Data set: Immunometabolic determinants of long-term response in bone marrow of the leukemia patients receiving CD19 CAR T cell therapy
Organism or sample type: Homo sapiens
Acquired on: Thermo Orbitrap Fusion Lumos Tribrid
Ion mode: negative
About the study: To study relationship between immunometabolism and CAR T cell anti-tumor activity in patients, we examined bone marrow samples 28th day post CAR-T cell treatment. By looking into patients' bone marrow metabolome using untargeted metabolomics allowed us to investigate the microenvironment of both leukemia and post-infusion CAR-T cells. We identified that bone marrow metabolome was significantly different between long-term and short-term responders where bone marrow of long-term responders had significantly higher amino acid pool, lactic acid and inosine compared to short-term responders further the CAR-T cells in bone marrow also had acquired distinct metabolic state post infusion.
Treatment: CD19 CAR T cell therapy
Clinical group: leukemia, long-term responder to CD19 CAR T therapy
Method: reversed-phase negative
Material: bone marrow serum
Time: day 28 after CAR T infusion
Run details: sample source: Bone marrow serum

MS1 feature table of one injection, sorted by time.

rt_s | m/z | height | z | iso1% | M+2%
762 | 465.038 | 6.2e5 | - | - | -
762 | 695.017 | 4.1e5 | - | - | -
762 | 566.015 | 4.0e5 | - | - | -
763 | 430.996 | 1.1e6 | - | - | -
763 | 134.895 | 7.1e5 | - | - | -
763 | 316.986 | 6.5e5 | - | - | -
763 | 450.984 | 6.4e5 | - | - | -
763 | 378.983 | 5.0e5 | - | - | -
763 | 525.037 | 4.0e5 | - | - | -
763 | 534.009 | 3.6e5 | - | - | -
764 | 236.979 | 4.4e5 | - | - | -
764 | 597.056 | 4.3e5 | - | - | -
764 | 595.495 | 7.5e5 | - | - | -
764 | 609.019 | 6.9e5 | - | - | -
764 | 223.020 | 4.4e5 | - | - | -
764 | 697.013 | 3.8e5 | - | - | -
765 | 705.022 | 5.0e5 | - | - | -
765 | 653.044 | 4.1e5 | - | - | -
766 | 517.031 | 9.0e5 | - | - | -
766 | 643.041 | 8.3e5 | - | - | -
766 | 356.979 | 3.8e5 | - | - | -
766 | 258.981 | 3.7e5 | - | - | -
766 | 587.036 | 3.3e5 | - | - | -
766 | 398.937 | 7.7e5 | - | - | -
766 | 581.025 | 6.8e5 | - | - | -
766 | 309.174 | 5.4e5 | - | - | -
766 | 687.032 | 4.7e5 | - | - | -
766 | 391.021 | 3.5e5 | - | - | -
767 | 170.987 | 1.1e6 | - | - | -
767 | 541.013 | 1.0e6 | - | - | -
767 | 509.006 | 9.6e5 | - | - | -
767 | 549.018 | 9.3e5 | - | - | -
767 | 531.028 | 7.7e5 | - | - | -
767 | 444.994 | 7.5e5 | - | - | -
767 | 621.039 | 5.5e5 | - | - | -
767 | 637.034 | 4.6e5 | - | - | -
768 | 577.012 | 8.2e5 | - | - | -
768 | 330.982 | 4.9e5 | - | - | -
768 | 265.010 | 4.5e5 | - | - | -
768 | 431.033 | 4.3e5 | - | - | -
